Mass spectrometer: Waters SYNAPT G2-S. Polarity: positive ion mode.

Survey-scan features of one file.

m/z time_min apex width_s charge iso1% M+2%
946.720 13.36 3.3e2 2 - - -
884.699 13.36 3.2e2 3 - - -
466.426 13.36 3.2e2 3 - - -
701.537 13.36 3.1e2 3 - - -
186.100 13.36 3.1e2 10 - - -
819.637 13.36 3.0e2 6 - - -
956.752 13.36 2.9e2 2 - - -
977.760 13.36 2.8e2 2 - - -
794.677 13.36 2.3e2 2 - - -
909.694 13.37 3.7e2 6 - - -
133.109 13.37 3.5e2 4 - - -
834.611 13.37 3.2e2 3 - - -
576.515 13.37 3.0e2 3 - - -
716.557 13.37 2.7e2 8 - - -
791.567 13.37 4.7e2 1 - - -
688.517 13.37 3.0e2 2 - - -
586.602 13.37 2.7e2 5 - - -
827.592 13.37 2.6e2 3 - - -
733.549 13.37 2.6e2 6 - - -
355.303 13.37 2.4e2 3 - - -
953.744 13.37 2.4e2 6 - - -
1132.782 13.37 2.4e2 3 - - -
393.322 13.37 5.0e2 2 - - -
403.340 13.37 4.1e2 4 - - -
843.612 13.37 2.9e2 3 - - -
598.500 13.37 2.8e2 6 - - -
869.718 13.37 2.6e2 5 - - -
957.726 13.38 3.4e2 4 - - -
435.386 13.38 2.7e2 3 - - -
971.678 13.38 2.5e2 3 - - -
923.684 13.38 2.3e2 2 - - -
945.720 13.39 5.0e2 15 - - -
886.714 13.39 4.2e2 6 1 74 -
743.942 13.39 3.3e2 5 - - -
907.694 13.39 3.0e2 3 - - -
187.168 13.39 2.8e2 4 - - -
970.722 13.39 2.7e2 6 - - -
304.322 13.39 2.7e2 4 - - -
961.720 13.39 2.3e2 7 - - -
887.715 13.39 2.9e2 7 - - -
827.618 13.39 2.9e2 5 - - -
973.688 13.39 2.6e2 5 - - -
953.730 13.42 5.3e2 5 - - -
329.338 13.42 3.7e2 9 - - -
871.728 13.42 3.0e2 6 - - -
795.615 13.42 2.9e2 3 - - -
938.748 13.42 2.8e2 3 - - -
768.656 13.42 2.6e2 3 - - -
659.523 13.42 2.5e2 5 - - -
264.291 13.42 2.5e2 4 - - -
945.771 13.42 3.9e2 18 - - -
605.486 13.42 3.8e2 12 - - -
964.702 13.42 2.8e2 6 - - -
139.146 13.42 2.5e2 6 - - -
126.078 13.42 2.4e2 4 - - -
773.600 13.42 3.2e2 4 - - -
956.707 13.42 2.9e2 2 - - -
801.581 13.42 2.9e2 6 - - -
925.673 13.42 2.7e2 4 - - -
494.407 13.42 2.7e2 7 - - -
904.760 13.42 2.4e2 2 - - -
941.686 13.43 4.6e2 2 - - -
399.268 13.43 4.5e2 5 - - -
599.509 13.43 4.1e2 4 - - -
925.712 13.43 3.8e2 4 - - -
747.577 13.43 3.6e2 7 - - -
761.600 13.43 3.4e2 3 - - -
393.329 13.43 3.0e2 4 - - -
364.337 13.43 2.3e2 3 - - -
791.559 13.44 4.0e2 1 - - -
843.600 13.44 4.3e2 6 - - -
939.674 13.44 4.0e2 2 - - -
385.314 13.44 3.7e2 2 - - -
938.741 13.44 3.5e2 2 - - -
403.340 13.44 3.4e2 2 - - -
914.742 13.44 3.3e2 5 - - -
789.589 13.44 2.9e2 2 - - -
629.557 13.44 4.0e2 2 - - -
413.283 13.44 3.7e2 2 - - -
631.504 13.44 3.5e2 5 - - -
935.724 13.44 3.5e2 7 1 74 -
313.296 13.44 3.3e2 3 - - -
355.304 13.44 3.0e2 2 - - -
821.565 13.44 2.7e2 2 - - -
959.693 13.44 2.5e2 4 - - -
884.691 13.44 2.4e2 4 - - -
551.516 13.45 4.2e2 7 - - -
441.339 13.45 3.7e2 3 - - -
946.719 13.45 2.4e2 2 - - -
913.735 13.45 5.2e2 7 - - -
578.535 13.45 4.8e2 8 - - -
798.632 13.45 4.2e2 4 - - -
943.689 13.45 4.0e2 4 - - -
817.581 13.45 3.5e2 2 - - -
383.330 13.45 3.3e2 13 - - -
965.699 13.45 2.6e2 4 - - -
968.723 13.45 2.4e2 3 - - -
955.705 13.45 2.3e2 2 - - -
792.687 13.46 3.1e2 4 - - -
956.718 13.46 2.7e2 1 - - -
